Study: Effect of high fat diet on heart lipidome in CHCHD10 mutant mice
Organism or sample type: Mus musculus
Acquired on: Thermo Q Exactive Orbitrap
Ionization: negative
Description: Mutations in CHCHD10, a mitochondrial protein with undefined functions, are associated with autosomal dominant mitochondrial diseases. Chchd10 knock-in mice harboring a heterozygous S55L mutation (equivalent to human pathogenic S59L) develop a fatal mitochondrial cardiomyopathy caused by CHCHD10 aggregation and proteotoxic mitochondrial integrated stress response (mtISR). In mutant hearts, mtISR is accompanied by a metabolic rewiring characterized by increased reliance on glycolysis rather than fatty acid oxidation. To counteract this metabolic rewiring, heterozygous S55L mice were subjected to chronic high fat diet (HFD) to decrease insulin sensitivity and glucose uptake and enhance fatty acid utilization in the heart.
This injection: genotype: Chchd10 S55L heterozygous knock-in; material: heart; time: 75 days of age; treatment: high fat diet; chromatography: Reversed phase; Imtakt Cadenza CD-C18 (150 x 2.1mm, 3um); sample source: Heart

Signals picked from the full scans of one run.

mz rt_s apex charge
1478.0226 1038 7.9e5 1
1546.0854 1039 6.0e5 1
786.5291 1040 2.4e7 1
1504.0372 1040 7.5e5 1
852.5760 1041 3.5e7 1
862.5969 1041 1.8e6 1
920.5639 1041 1.0e6 1
744.5636 1041 6.0e5 1
1530.0522 1044 1.2e6 1
1572.1005 1044 9.1e5 1
764.5237 1045 9.2e7 1
797.6045 1046 1.5e7 1
911.5655 1046 8.7e6 1
832.5114 1046 2.2e6 1
1549.1025 1046 7.4e5 1
790.5372 1047 4.2e6 1
878.5920 1047 3.1e6 1
761.5820 1047 2.4e6 1
796.5981 1047 9.5e5 -
887.5655 1048 6.5e7 1
810.5654 1049 1.6e7 1
1223.7629 1051 1.6e6 1
955.5535 1051 1.1e6 1
837.5847 1054 3.2e6 1
776.5502 1054 6.1e5 1
840.5764 1055 4.1e6 1
1207.7683 1056 7.7e6 1
899.5655 1056 2.0e6 1
782.4955 1056 1.5e6 1
714.5082 1057 5.4e7 1
814.5010 1060 3.7e6 1
1462.0278 1060 2.2e6 1
746.5134 1061 2.1e8 1
1494.0325 1061 6.0e6 1
597.4850 1061 1.7e6 1
776.5222 1062 4.0e6 1
580.4947 1062 3.1e6 1
1488.0431 1063 3.3e6 1
1482.0530 1063 7.0e5 1
740.5244 1064 6.8e7 1
836.5448 1064 3.8e7 1
808.5115 1064 1.2e6 -
809.5114 1064 1.1e6 -
1584.0645 1064 7.4e5 1
812.5450 1065 1.0e7 1
1520.0479 1065 3.0e6 1
1514.0567 1065 1.5e6 1
1233.7834 1065 9.5e5 1
918.5871 1065 7.6e5 1
772.5288 1067 9.1e7 1
1546.0623 1068 1.1e6 1
840.5165 1069 2.0e6 1
812.5818 1070 6.6e6 1
838.5969 1071 7.2e6 1
786.5659 1071 4.2e6 1
842.5914 1071 7.7e5 1
952.5911 1071 6.5e5 1
816.5769 1072 9.2e6 1
761.5340 1074 1.7e6 1
854.5922 1075 1.6e7 1
913.5814 1076 1.5e7 1
818.5764 1076 1.6e6 1
904.6080 1076 5.9e5 1
878.5922 1077 1.9e8 1
868.5640 1077 1.9e6 1
946.5795 1078 3.3e6 1
1598.1155 1078 9.8e5 1
799.5487 1079 8.6e5 -
832.5124 1079 7.8e5 1
764.5238 1080 4.1e7 1
887.5652 1080 2.3e7 1
895.5816 1080 1.8e6 1
922.5808 1080 1.5e6 1
1543.1448 1082 7.2e5 1
709.5522 1083 2.2e7 1
790.5393 1084 3.5e7 1
708.5461 1084 1.5e6 -
777.5389 1085 6.3e5 -
858.5272 1086 1.0e6 1
836.5818 1087 5.8e6 1
767.5408 1087 2.3e6 -
788.5815 1087 2.0e6 1
1556.1053 1087 8.3e5 1
1514.0561 1087 7.9e5 1
752.5235 1090 4.7e6 1
790.5020 1090 2.4e6 1
814.5968 1090 9.5e5 1
722.5136 1091 9.9e7 1
1446.0333 1091 1.5e6 1
760.5289 1091 1.0e6 -
1456.0749 1092 2.1e6 1
846.5479 1092 1.6e6 1
1472.0485 1092 1.2e6 1
894.5864 1092 6.6e5 -
778.5608 1093 8.6e7 1
838.5602 1093 1.8e7 1
795.5503 1093 1.2e6 -
816.5174 1093 1.1e6 1
718.5394 1093 1.1e6 -
748.5289 1094 6.9e7 1
1482.0899 1094 2.4e6 1
1512.1211 1094 1.1e6 1
592.5288 1097 6.0e6 1
1538.1345 1097 2.0e6 1
928.5929 1097 6.2e5 1
863.5654 1098 1.2e7 1
565.5098 1098 2.8e6 1
872.5616 1098 2.2e6 1
1508.1058 1098 1.9e6 1
643.5262 1098 1.5e6 1
1279.0678 1098 1.5e6 1
821.5663 1098 1.2e6 1
1535.1815 1098 1.1e6 1
715.5717 1098 1.1e6 1
1253.0533 1098 9.8e5 1
843.5868 1098 7.8e5 -
796.5509 1098 7.2e5 1
804.5765 1099 1.8e8 1
775.5976 1099 4.1e7 1
1564.1527 1099 2.9e6 1
529.5323 1099 2.0e6 1
744.5551 1099 1.7e6 1
1221.7836 1099 6.0e5 1
575.5385 1100 6.2e7 1
774.5449 1100 6.9e6 1
574.5324 1100 3.9e6 -
1558.1208 1100 1.3e6 1
1588.1466 1100 9.4e5 1
1585.1945 1101 1.7e6 1
553.4955 1101 7.0e5 1
701.5130 1102 8.8e5 1
854.5921 1103 3.6e8 1
844.5631 1103 2.5e6 1
871.5816 1103 2.0e6 1
213.6507 1103 9.4e5 -
1591.1686 1103 6.8e5 -
922.5798 1105 3.5e6 1
794.5735 1105 2.3e6 1
838.5978 1106 1.6e6 1
880.6072 1107 2.7e7 1
728.5243 1108 3.0e6 1
1321.0787 1108 1.9e6 1
1550.1155 1108 1.9e6 1
766.5399 1109 6.4e6 1
889.5813 1109 5.8e6 1
593.5324 1109 1.8e6 1
870.5845 1109 8.1e5 -
816.5548 1110 2.0e6 1
790.5398 1111 5.0e8 1
1582.0848 1111 1.6e7 1
698.5133 1111 9.7e6 1
750.5445 1111 5.3e6 1
801.6127 1111 4.8e6 1
760.5294 1111 4.1e6 1
1490.0591 1111 7.8e5 1
858.5265 1113 4.5e6 1
853.5357 1113 8.6e5 -
791.1267 1113 6.2e5 -
788.5457 1115 1.8e7 1
724.5294 1115 5.6e6 1
777.5618 1115 9.1e5 -
1576.1321 1117 1.3e7 1
900.5856 1117 8.8e5 -
1574.1383 1117 8.7e5 1
776.5553 1118 2.7e6 -
862.5942 1118 1.3e6 1
770.5700 1119 5.8e6 1
830.5926 1121 6.2e8 1
820.5638 1121 4.6e6 1
207.6505 1121 1.5e6 -
831.6613 1121 1.1e6 -
727.5283 1121 7.7e5 -
829.9821 1121 7.3e5 -
831.4894 1121 7.1e5 -
207.9012 1121 7.1e5 -
847.5815 1122 3.1e6 -
1534.1211 1125 3.7e6 1
830.6578 1125 2.0e6 -
848.5858 1125 1.6e6 -
914.5564 1125 5.9e5 1
748.5291 1126 5.3e7 1
898.5799 1126 5.7e6 1
778.5385 1126 1.2e6 1
814.5596 1126 8.0e5 1
690.5085 1127 1.1e6 1
726.5453 1127 7.4e5 1
1502.1171 1129 7.7e5 1
816.5179 1129 6.7e5 1
1560.1378 1129 6.5e5 1
774.5445 1130 1.2e7 1
1261.8154 1130 1.5e6 1
716.5241 1131 1.8e7 1
1552.1321 1132 4.2e6 1
906.6233 1132 2.3e6 1
801.5659 1132 1.5e6 1
1251.7945 1132 1.2e6 1
1516.0744 1132 1.0e6 1
1484.0694 1133 1.1e6 1
834.5276 1134 5.0e6 1
840.6117 1134 1.7e6 1
